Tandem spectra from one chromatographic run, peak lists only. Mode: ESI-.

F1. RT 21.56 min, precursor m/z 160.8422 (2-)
57.0339	1
59.0132	1
78.9587	1
131.0462	1
160.8422	100

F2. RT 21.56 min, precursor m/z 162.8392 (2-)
91.6330	1
119.0505	2
162.8393	100

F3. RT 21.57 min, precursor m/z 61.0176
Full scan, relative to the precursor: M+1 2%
60.9926	1
61.0176	100

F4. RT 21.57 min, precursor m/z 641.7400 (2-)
89.0242	17
96.0090	31
101.0244	51
113.0245	13
115.0877	38
119.0350	27
161.0457	17
179.0465	92
179.0562	32
221.0667	33
295.1414	100
313.1519	45
383.1201	55
545.1722	54

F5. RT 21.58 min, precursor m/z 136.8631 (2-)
59.0133	3
78.9587	3
92.9770	2
93.0345	1
94.9806	2
136.8629	100

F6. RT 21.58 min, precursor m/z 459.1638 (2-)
71.0135	32
73.0291	31
73.0404	22
89.0242	43
96.0091	35
101.0244	88
119.0351	33
153.0307	38
170.0573	32
179.0465	77
221.0668	46
253.0943	100
262.0933	25
271.1048	49

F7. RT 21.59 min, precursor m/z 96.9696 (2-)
78.9587	100
96.9696	23

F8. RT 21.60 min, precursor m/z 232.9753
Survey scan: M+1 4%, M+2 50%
59.0133	100
188.9857	7

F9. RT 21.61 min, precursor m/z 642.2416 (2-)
96.0091	36
101.0244	58
113.0246	19
115.0877	35
119.0350	26
161.0457	20
179.0465	94
179.0562	26
221.0667	33
295.1414	100
296.1443	16
313.1520	49
383.1197	62
545.1725	60

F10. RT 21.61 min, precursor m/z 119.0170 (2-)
60.9746	1
76.9697	36
78.9586	1
82.0380	1
91.6328	1
94.9806	13
101.0064	3
117.0016	3
119.0170	100
137.0274	1

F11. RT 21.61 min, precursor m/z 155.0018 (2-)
59.0132	4
73.0291	4
78.2867	3
78.9587	40
93.6786	3
94.0491	6
96.9696	100
113.0609	4
126.5665	3
136.9176	7
138.0389	18
151.3356	3
162.0190	3
171.0814	3

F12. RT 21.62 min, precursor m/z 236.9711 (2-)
59.0133	100
79.9571	6
133.9681	7
177.9580	8
235.0128	2

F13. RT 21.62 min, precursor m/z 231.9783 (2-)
59.0133	100
78.9588	4
145.0984	5
158.1301	3
187.9888	11
202.1194	8

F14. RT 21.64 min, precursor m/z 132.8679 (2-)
63.5987	1
71.0134	3
72.9928	1
89.0243	1
115.0037	8
132.8680	100

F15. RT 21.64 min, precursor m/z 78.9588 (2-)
78.9588	100

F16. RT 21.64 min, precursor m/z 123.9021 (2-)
123.9021	100
124.0076	1
124.0404	1

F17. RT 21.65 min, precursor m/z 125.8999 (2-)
91.6327	1
125.8999	100

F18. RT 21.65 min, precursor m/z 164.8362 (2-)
56.2998	1
75.0084	1
93.0346	1
107.9437	1
114.4229	1
121.0296	3
132.5274	1
149.0094	1
154.6229	1
158.2730	1
162.3667	1
164.8362	100
177.1104	1
177.7384	1

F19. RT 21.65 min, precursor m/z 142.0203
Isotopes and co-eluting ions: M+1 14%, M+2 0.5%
59.0133	100
60.0166	89
80.9630	15

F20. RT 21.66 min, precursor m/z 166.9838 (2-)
78.9588	2
138.9524	2
148.9733	81
166.9839	100
184.9943	5

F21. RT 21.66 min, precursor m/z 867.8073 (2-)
153.0305	14
170.0569	12
179.0463	55
179.0561	32
253.0942	100
262.0929	12
271.1053	16
290.0881	75
424.1455	31
655.2210	17
835.2798	12
1404.4717	37
1464.5017	32
1645.4293	14

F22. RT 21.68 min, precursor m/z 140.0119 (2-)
78.9588	100
140.0119	9

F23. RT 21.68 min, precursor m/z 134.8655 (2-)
75.0084	1
134.8655	100

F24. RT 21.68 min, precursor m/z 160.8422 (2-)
99.0451	1
160.8422	100

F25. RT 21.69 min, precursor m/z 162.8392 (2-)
162.8393	100
162.8934	4

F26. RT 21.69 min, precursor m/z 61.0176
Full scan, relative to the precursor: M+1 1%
61.0176	100

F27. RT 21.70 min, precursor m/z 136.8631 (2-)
59.0132	2
78.9587	4
92.9770	4
93.0345	2
94.9805	1
113.9626	1
136.8628	100

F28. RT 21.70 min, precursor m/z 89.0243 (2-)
50.8117	2
54.6228	2
57.7473	2
59.0132	4
67.6517	2
70.4346	2
71.4997	2
75.9425	2
89.0242	100
91.6328	3
92.5202	2
96.4273	3
102.4451	3

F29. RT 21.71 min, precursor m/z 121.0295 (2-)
57.4000	1
61.7717	1
78.9665	2
85.3445	1
92.0265	1
93.0345	5
121.0295	100
128.5927	1
130.8930	1

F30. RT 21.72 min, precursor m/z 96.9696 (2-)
78.9587	100
96.9696	23

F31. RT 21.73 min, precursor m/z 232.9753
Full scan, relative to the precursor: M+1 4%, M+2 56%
59.0133	100
188.9857	7

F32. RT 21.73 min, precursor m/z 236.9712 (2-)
59.0133	100
79.9571	5
133.9683	10
177.9579	7

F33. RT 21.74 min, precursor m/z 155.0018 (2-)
73.0290	4
78.9587	38
91.6334	5
94.0490	7
95.0502	5
96.1104	3
96.9696	100
111.0816	3
113.0610	4
121.5546	3
136.9177	15
138.0391	4
164.9353	3
171.3852	4

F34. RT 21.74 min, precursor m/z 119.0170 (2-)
59.0132	1
60.9745	1
73.0290	1
76.9697	36
78.9588	1
91.6324	5
93.0623	1
94.8774	1
94.9805	12
100.8999	1
101.0064	5
117.0014	1
119.0170	100
137.0276	1

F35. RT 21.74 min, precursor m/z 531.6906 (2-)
89.0241	39
96.0090	18
101.0244	79
113.0246	13
119.0350	16
161.0453	13
179.0463	56
179.0559	13
221.0666	72
253.0939	100
271.1049	43
306.3085	13
788.8949	12
1015.4490	14

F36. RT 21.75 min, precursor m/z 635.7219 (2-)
89.0243	15
96.0090	20
101.0242	33
103.0513	30
113.0244	19
119.0350	10
125.0246	7
153.0672	7
179.0464	100
179.0562	33
221.0667	25
301.1158	44
383.1192	41
545.1719	38

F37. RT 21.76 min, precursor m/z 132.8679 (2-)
71.0134	3
72.9927	1
115.0037	8
132.8679	100

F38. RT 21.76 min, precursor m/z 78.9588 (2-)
78.9587	100

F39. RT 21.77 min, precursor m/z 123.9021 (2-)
79.9570	1
123.9021	100

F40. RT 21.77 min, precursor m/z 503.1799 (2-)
71.0134	19
73.0291	12
89.0243	26
96.0090	32
99.0564	13
101.0244	41
113.0357	31
119.0350	26
161.0456	15
179.0464	41
179.0562	25
196.0729	100
214.0835	50
221.0668	53

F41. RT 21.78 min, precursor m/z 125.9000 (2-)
91.6321	1
125.8998	100

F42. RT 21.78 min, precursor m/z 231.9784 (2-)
59.0133	100
78.9588	4
145.0982	3
158.1301	3
187.9886	8
202.1199	8

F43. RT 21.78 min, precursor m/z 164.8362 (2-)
51.7723	1
53.3122	1
66.4430	1
67.5238	1
75.0083	1
91.6329	1
93.0345	2
104.4804	1
119.3385	1
121.0295	6
131.0446	1
149.0098	2
164.8362	100

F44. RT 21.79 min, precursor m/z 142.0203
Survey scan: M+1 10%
59.0133	94
60.0166	100
78.9587	3
80.9630	14

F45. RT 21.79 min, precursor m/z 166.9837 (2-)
138.9525	5
148.9733	79
166.9839	100
184.9945	2

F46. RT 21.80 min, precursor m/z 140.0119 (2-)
78.9587	100
140.0119	8

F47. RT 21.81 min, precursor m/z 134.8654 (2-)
75.0083	1
91.6320	1
134.8654	100

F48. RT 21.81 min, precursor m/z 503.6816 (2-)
71.0134	21
73.0291	12
89.0243	27
96.0090	35
99.0564	13
101.0244	45
113.0357	30
119.0350	25
161.0456	17
179.0463	41
179.0562	27
196.0729	100
214.0835	57
221.0667	50

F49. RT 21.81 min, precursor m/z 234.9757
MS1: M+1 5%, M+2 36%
59.0133	100
131.9727	8
175.9625	8

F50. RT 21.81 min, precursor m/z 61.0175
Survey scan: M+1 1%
61.0175	100

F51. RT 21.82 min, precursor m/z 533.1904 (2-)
89.0243	22
96.0091	24
101.0244	38
113.0355	31
119.0352	27
131.0349	8
161.0455	11
179.0466	37
179.0558	36
196.0728	100
214.0837	71
221.0666	68
496.3331	7
904.0677	6

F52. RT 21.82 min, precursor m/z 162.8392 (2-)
119.0502	2
139.0805	1
162.8392	100

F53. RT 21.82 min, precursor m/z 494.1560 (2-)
71.0134	30
89.0243	45
101.0244	42
113.0245	26
119.0350	56
125.0245	18
131.0349	18
159.0299	15
161.0457	32
179.0562	100
221.0668	75
383.1198	42
545.1708	18
707.2274	9

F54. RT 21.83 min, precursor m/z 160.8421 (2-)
59.0133	5
60.0166	2
78.9587	1
99.0451	2
160.8422	100

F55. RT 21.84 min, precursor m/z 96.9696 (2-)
78.9587	100
96.9696	22

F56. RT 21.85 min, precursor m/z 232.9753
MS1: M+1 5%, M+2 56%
59.0133	100
188.9856	6

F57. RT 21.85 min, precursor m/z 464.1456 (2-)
71.0134	69
73.0292	50
89.0243	97
101.0244	70
113.0245	47
119.0350	100
125.0245	33
131.0351	29
159.0302	24
161.0456	73
179.0563	100
221.0665	99
383.1204	58
545.1733	34

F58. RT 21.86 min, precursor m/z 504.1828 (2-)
71.0134	20
89.0243	31
96.0090	42
99.0564	18
101.0244	47
113.0357	35
119.0350	28
161.0457	17
179.0465	47
179.0563	30
196.0729	100
197.0763	23
214.0836	51
221.0667	49

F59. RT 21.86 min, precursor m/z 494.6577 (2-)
71.0134	31
73.0291	8
89.0243	65
101.0244	51
113.0244	28
119.0350	69
131.0350	23
145.0984	17
161.0458	41
179.0562	100
221.0667	93
383.1202	42
545.1719	17
707.2289	9

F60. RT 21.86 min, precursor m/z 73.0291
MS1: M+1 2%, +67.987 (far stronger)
52.9303	1
73.0291	100

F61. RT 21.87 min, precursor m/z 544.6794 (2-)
89.0241	24
91.6335	14
101.0243	26
119.0350	17
179.0564	100
221.0670	66
254.5386	16
383.1210	28
392.2310	17
576.4200	15
603.1862	15
668.5408	15
721.2308	15
1068.9482	17

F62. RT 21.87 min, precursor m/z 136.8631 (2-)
59.0133	2
78.9587	3
92.9770	3
93.0345	3
94.9806	2
130.3485	1
136.8629	100

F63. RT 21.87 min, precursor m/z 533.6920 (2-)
89.0243	10
96.0091	11
101.0244	25
113.0354	26
161.0459	13
179.0465	32
179.0564	40
196.0730	100
197.0571	8
214.0837	41
221.0666	42
291.9631	8
489.8856	8
718.0151	8

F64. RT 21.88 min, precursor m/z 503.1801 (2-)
71.0134	17
73.0291	11
89.0243	28
96.0090	27
99.0564	13
101.0244	36
113.0357	31
119.0350	25
161.0456	13
179.0463	37
179.0562	27
196.0729	100
214.0835	51
221.0667	49

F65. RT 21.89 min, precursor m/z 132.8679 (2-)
71.0134	2
89.0242	1
115.0037	6
132.8679	100

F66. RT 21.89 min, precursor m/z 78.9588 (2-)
78.9588	100

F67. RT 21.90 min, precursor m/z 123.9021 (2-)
123.9021	100
124.0074	1

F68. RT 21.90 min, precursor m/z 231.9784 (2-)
59.0133	100
78.9587	2
145.0985	2
187.9889	11
202.1201	4

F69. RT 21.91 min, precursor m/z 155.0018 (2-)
59.0133	4
73.0291	4
78.9587	41
80.1470	3
91.6323	27
94.0489	4
96.9696	100
110.7379	4
122.0151	4
122.6725	4
136.9177	13
148.7310	4
149.2701	3
167.1109	4

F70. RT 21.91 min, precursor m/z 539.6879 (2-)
89.0243	23
101.0244	52
119.0350	27
125.0245	15
153.0302	12
161.0456	17
179.0464	49
179.0562	26
202.0720	18
221.0664	39
253.0942	100
262.0936	20
271.1047	49
383.1194	18

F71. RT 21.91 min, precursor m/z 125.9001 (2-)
125.8998	100

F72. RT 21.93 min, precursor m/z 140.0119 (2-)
78.9587	100
140.0119	8

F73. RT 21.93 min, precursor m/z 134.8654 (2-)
134.8654	100
135.0450	1
135.0506	1

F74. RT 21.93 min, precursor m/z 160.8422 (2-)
160.8422	100
160.8928	2

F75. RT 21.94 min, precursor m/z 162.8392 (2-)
119.0501	1
162.8392	100

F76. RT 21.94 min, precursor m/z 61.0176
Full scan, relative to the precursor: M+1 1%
61.0175	100

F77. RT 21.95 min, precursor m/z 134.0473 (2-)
92.0253	1
107.0363	8
134.0473	100

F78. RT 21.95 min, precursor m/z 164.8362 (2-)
56.6008	1
65.5520	1
70.0828	1
75.0083	1
93.0344	3
95.0795	1
96.0256	1
107.5214	1
121.0295	2
121.0659	1
152.0798	1
157.7513	1
164.8362	100
182.3239	1

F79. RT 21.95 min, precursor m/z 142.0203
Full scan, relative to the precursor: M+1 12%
59.0133	100
60.0166	100
78.9587	4
80.9630	15

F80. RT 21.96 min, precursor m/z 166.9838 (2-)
138.9524	4
148.9732	74
166.9838	100
184.9942	4

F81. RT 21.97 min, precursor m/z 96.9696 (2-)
78.9587	100
96.9696	22

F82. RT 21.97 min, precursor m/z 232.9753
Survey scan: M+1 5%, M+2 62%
59.0133	100
188.9856	7

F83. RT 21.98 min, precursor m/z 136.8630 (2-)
59.0133	2
78.9586	2
91.6335	1
92.9770	3
93.0344	2
94.9805	1
136.8629	100

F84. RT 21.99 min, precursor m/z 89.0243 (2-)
54.6549	2
58.3722	2
59.0132	5
59.3857	2
62.9057	2
67.9861	2
69.4016	2
72.3466	2
84.2078	2
89.0242	100
96.6978	3

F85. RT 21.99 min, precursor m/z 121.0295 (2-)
56.5172	1
65.6153	1
81.5105	1
87.4393	1
93.0344	6
103.4774	1
104.4760	1
110.6554	1
111.8541	1
116.2893	1
118.3422	1
121.0295	100
123.1209	1
129.5935	1

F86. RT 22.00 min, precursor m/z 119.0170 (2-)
59.0132	1
76.9697	35
87.2136	1
90.1301	1
91.6342	1
94.9805	11
101.0063	6
107.3524	1
119.0170	100
121.5835	1
123.6082	1
128.5425	1
137.0276	2
139.6457	1

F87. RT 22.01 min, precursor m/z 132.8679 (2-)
63.5985	1
71.0135	2
89.0242	1
115.0037	5
132.8679	100

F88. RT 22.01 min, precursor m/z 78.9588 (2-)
78.9587	100

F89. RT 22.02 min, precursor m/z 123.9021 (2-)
123.9021	100
124.0074	1

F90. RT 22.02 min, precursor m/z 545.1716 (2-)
85.0293	16
89.0243	76
101.0244	75
113.0245	100
119.0350	54
125.0245	43
131.0350	14
143.0352	19
161.0456	51
179.0562	35
221.0666	29
323.0977	11
383.1200	71
545.1718	24

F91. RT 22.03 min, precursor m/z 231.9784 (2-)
59.0133	100
143.9990	2
187.9886	7

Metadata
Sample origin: Mus musculus
Acquired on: Thermo Exactive Plus Orbitrap
Sample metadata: method: HILIC, negative mode; genotype: wild type; time: 9 h; treatment: cystine starvation plus LPS; material: bone marrow-derived macrophages; chromatography: HILIC; XBridge BEH Amide (150 x 2.1mm, 2.5um)
Study: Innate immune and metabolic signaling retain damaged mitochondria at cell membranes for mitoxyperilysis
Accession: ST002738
